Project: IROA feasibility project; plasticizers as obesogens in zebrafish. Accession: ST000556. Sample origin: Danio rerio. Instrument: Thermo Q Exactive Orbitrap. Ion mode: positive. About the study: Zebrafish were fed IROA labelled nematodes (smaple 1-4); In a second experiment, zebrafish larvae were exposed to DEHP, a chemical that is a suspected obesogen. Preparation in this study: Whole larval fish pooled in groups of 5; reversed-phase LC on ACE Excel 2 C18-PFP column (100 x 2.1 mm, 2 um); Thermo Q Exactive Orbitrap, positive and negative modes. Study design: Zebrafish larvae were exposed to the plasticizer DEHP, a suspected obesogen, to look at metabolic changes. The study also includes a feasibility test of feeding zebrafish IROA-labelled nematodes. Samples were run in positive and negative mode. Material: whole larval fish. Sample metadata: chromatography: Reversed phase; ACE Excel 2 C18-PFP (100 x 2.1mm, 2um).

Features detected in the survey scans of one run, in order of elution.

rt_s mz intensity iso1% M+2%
412 104.070 6.8e4 - -
412 211.094 6.6e4 - -
412 238.057 6.0e4 - -
412 266.121 2.3e5 18 -
412 176.972 1.6e5 - -
412 100.510 1.5e5 - -
412 263.102 5.1e4 19 -
412 273.135 4.6e4 - -
412 180.102 4.5e4 - -
413 77.999 7.2e4 - -
413 232.128 2.3e5 - -
413 224.110 1.0e5 - -
414 83.037 6.3e4 14 -
414 125.031 5.8e4 - -
414 122.528 4.8e4 - -
414 129.055 1.6e5 5 -
414 96.526 5.2e4 - -
415 239.048 6.3e4 - -
415 99.512 3.4e5 - -
415 83.037 6.8e4 - -
415 219.711 4.8e4 - -
416 237.084 1.2e5 - -
416 90.550 7.3e4 - -
416 167.034 4.8e4 - -
416 183.099 6.2e4 - -
416 143.106 5.5e4 - -
417 260.074 3.5e5 10 -
417 168.042 1.3e5 16 -
417 179.550 5.8e4 - -
417 159.037 5.7e4 - -
417 295.128 3.6e5 16 3
418 145.035 3.6e5 - -
418 90.502 8.0e4 - -
418 311.122 9.2e4 14 -
418 123.049 8.5e4 - -
419 252.105 1.1e5 19 -
419 260.124 2.3e5 - -
420 188.039 3.7e5 13 -
420 296.097 2.9e5 12 -
420 318.079 1.6e5 10 -
420 90.503 8.4e4 - -
420 173.129 6.8e4 - -
420 224.127 6.6e4 - -
420 181.072 5.0e4 - -
420 176.531 1.6e5 13 -
420 109.022 6.1e4 - -
421 83.037 7.3e4 - -
421 168.065 9.2e4 - -
422 90.521 9.6e4 - -
422 129.055 1.6e5 8 -
422 111.044 1.6e5 7 -
422 134.036 1.4e5 - -
422 122.528 1.4e5 - -
422 149.081 9.4e4 - -
422 147.065 5.1e4 - -
422 171.063 5.1e4 - -
422 134.044 2.2e5 - -
422 101.060 9.1e4 13 -
422 228.133 5.8e4 - -
423 89.507 1.7e5 - -
423 83.536 8.3e4 - -
423 70.514 4.6e4 - -
423 178.123 2.5e5 - -
424 256.175 2.4e5 12 -
424 284.205 1.1e5 15 -
424 139.052 5.9e4 - -
425 136.073 3.4e5 6 -
425 123.536 7.6e4 - -
425 126.039 1.2e5 - -
425 208.133 1.1e5 20 -
425 114.531 9.4e4 - -
425 223.107 7.8e4 18 -
426 172.618 7.3e4 - -
426 90.548 8.5e4 - -
426 77.999 5.6e4 - -
426 70.514 4.7e4 - -
427 252.072 1.1e5 - -
427 90.521 8.7e4 - -
428 282.115 8.6e4 23 -
428 495.207 5.1e4 60 -
428 290.134 1.8e5 - -
429 90.504 8.3e4 - -
429 180.138 5.3e4 - -
429 83.536 9.1e4 - -
430 184.096 2.4e5 10 -
430 91.524 1.1e5 - -
431 83.037 5.6e4 - -
431 212.206 5.3e4 - -
431 275.109 5.1e4 - -
431 90.504 9.1e4 - -
432 82.022 1.2e5 - -
432 274.139 5.5e4 - -
432 97.029 6.8e4 - -
432 141.807 5.8e4 32 -
432 138.091 7.0e4 - -
433 402.666 9.8e4 44 -
433 83.536 8.0e4 - -
434 203.091 5.3e4 - -
434 431.178 2.9e5 38 -
434 300.436 1.2e5 37 -
434 861.345 4.6e4 38 -
434 181.083 1.7e5 8 -
434 141.091 1.1e5 - -
434 158.081 8.7e4 - -
434 450.151 5.8e4 33 -
434 138.128 1.2e5 11 -
435 201.620 1.5e5 - -
435 83.037 7.7e4 - -
435 197.612 6.5e4 29 -
435 218.984 4.9e4 - -
435 228.133 4.7e4 - -
435 172.618 5.8e4 - -
436 152.947 4.7e4 - -
436 83.536 1.0e5 - -
436 438.183 5.3e4 36 -
436 229.154 4.8e4 - -
437 102.091 9.7e4 - -
437 353.218 4.9e4 18 -
437 83.037 7.0e4 - -
438 177.113 7.4e4 - -
438 94.521 4.7e4 - -
438 82.022 1.3e5 - -
438 90.521 1.1e5 - -
438 178.123 7.9e4 10 -
438 238.415 2.5e5 32 -
438 675.280 1.3e5 38 10
438 357.118 1.2e5 32 -
438 206.102 5.1e4 - -
438 186.019 5.0e4 - -
439 123.049 5.6e4 - -
440 300.201 3.9e5 13 -
440 283.174 2.0e5 12 -
440 305.156 2.0e5 15 -
440 229.154 6.7e4 - -
440 161.064 6.4e4 - -
440 77.999 6.5e4 - -
440 328.232 4.9e4 - -
440 223.093 2.3e5 11 -
440 183.101 7.7e4 - -
440 246.169 4.9e4 - -
440 209.078 4.7e4 - -
441 90.549 8.9e4 - -
441 89.507 1.9e5 - -
441 144.982 3.6e5 5 48
441 345.152 1.1e5 34 -
442 225.109 7.9e4 - -
442 90.550 7.1e4 - -
442 90.506 6.3e4 - -
443 139.123 7.1e4 - -
443 199.128 5.3e4 31 -
443 196.026 3.8e5 16 -
443 167.526 3.7e5 - -
443 192.138 3.5e5 15 -
443 232.155 2.3e5 15 -
443 208.082 7.2e4 - -
443 340.063 6.8e4 - -
443 629.137 6.8e4 - -
443 216.515 6.2e4 - -
443 254.089 6.0e4 - -
443 197.612 5.8e4 - -
443 613.171 3.8e5 27 -
443 341.156 3.2e5 16 -
443 591.191 3.2e5 29 8
443 334.054 2.7e5 12 8
443 462.619 2.3e5 52 -
443 180.051 2.2e5 28 -
443 111.541 1.5e5 - -
443 219.075 1.3e5 - -
443 218.066 1.2e5 - -
443 194.067 1.1e5 - -
443 201.620 1.0e5 - -
443 108.536 9.9e4 - -
443 167.035 8.3e4 - -
443 199.041 7.5e4 - -
443 323.057 6.6e4 26 -
443 174.516 6.3e4 - -
443 137.515 6.1e4 - -
443 108.518 6.0e4 - -
443 610.165 5.9e4 70 -
443 97.029 5.2e4 - -
443 178.543 5.1e4 - -
443 435.158 4.9e4 - -
443 307.084 4.9e4 - -
443 327.140 4.6e4 - -
444 190.036 1.2e5 20 -
444 189.056 6.5e4 - -
444 168.027 6.0e4 - -
444 302.194 1.3e5 16 -
444 222.148 8.5e4 20 -
446 132.102 5.4e4 - -
446 280.103 5.3e4 - -
447 314.179 5.8e4 - -
447 198.120 5.0e4 33 -
447 218.984 4.9e4 - -
447 113.096 4.8e4 - -
447 319.136 4.6e4 - -
447 77.999 6.5e4 - -
448 90.506 7.3e4 - -
448 228.133 5.7e4 - -
448 337.150 5.1e4 - -
